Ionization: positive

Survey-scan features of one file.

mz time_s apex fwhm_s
142.992 873 2.2e1 19
470.473 873 6.1e0 3
272.888 874 7.9e0 6
160.985 874 5.7e0 4
592.612 874 7.1e0 5
270.095 875 1.6e1 4
550.554 875 9.1e0 4
524.510 875 6.1e0 4
110.017 875 2.1e1 5
311.251 875 1.6e1 4
101.509 875 1.6e1 6
553.425 875 4.1e0 6
284.915 876 3.1e1 9
100.014 876 2.1e1 12
496.493 876 7.1e0 3
313.277 876 3.8e1 9
113.964 876 1.2e1 3
100.953 876 8.5e0 6
282.234 876 6.1e0 4
707.498 876 5.1e0 3
630.594 876 5.1e0 4
145.960 877 2.7e1 4
101.011 877 1.4e1 8
313.908 877 1.2e1 5
468.457 877 1.4e1 4
137.964 877 1.1e1 11
102.129 877 9.1e0 4
660.653 877 8.1e0 4
146.977 877 7.8e0 5
182.185 877 6.1e0 10
188.974 877 5.5e0 4
158.964 878 1.5e1 4
338.346 878 1.3e1 3
125.974 878 9.1e0 4
111.888 878 3.0e0 5
541.210 879 1.6e1 5
144.982 879 1.3e1 5
182.968 879 3.5e1 6
313.268 879 3.3e1 3
256.269 879 2.2e1 3
165.992 879 1.5e1 5
482.460 879 1.2e1 5
178.991 879 8.3e0 5
659.286 880 2.4e1 4
100.013 880 2.2e1 8
550.540 880 1.2e1 4
110.020 881 1.4e1 5
103.960 881 5.1e0 6
223.991 881 3.0e1 5
654.333 881 2.7e1 6
622.651 882 8.1e0 5
101.507 883 1.4e1 4
574.508 883 7.1e0 4
285.919 883 6.1e0 4
539.196 883 1.8e1 6
270.093 883 1.6e1 4
619.601 883 8.1e0 5
578.570 884 1.6e1 5
102.125 884 1.2e1 4
588.527 884 1.1e1 4
240.882 884 7.1e0 6
928.247 884 6.1e0 7
223.996 884 3.5e1 4
144.988 884 1.8e1 4
715.184 884 9.7e0 5
554.587 884 9.2e0 5
140.466 884 5.1e0 5
706.692 884 4.1e0 4
153.127 885 4.8e0 5
313.280 886 2.8e1 7
241.885 886 2.1e1 4
639.128 886 1.2e1 10
650.659 886 1.0e1 4
125.966 886 5.1e0 4
112.518 886 3.7e1 21
286.903 886 1.7e1 5
654.348 886 8.1e0 4
586.525 886 7.1e0 5
158.963 887 1.5e1 3
117.970 887 8.1e0 4
313.920 887 9.1e0 4
666.720 887 5.1e0 3
110.022 888 1.7e1 5
100.965 888 1.1e1 3
564.546 888 1.0e1 6
548.510 888 1.5e1 5
541.190 888 1.5e1 7
156.997 888 1.2e1 6
592.595 888 1.0e1 5
508.476 889 1.2e1 4
466.422 889 1.1e1 4
223.987 889 3.0e1 5
154.969 889 1.3e1 7
646.623 889 9.1e0 5
101.972 889 6.1e0 4
188.976 889 4.1e0 5
507.290 890 1.2e1 7
504.476 890 5.9e0 4
142.993 891 2.2e1 6
311.249 891 1.4e1 6
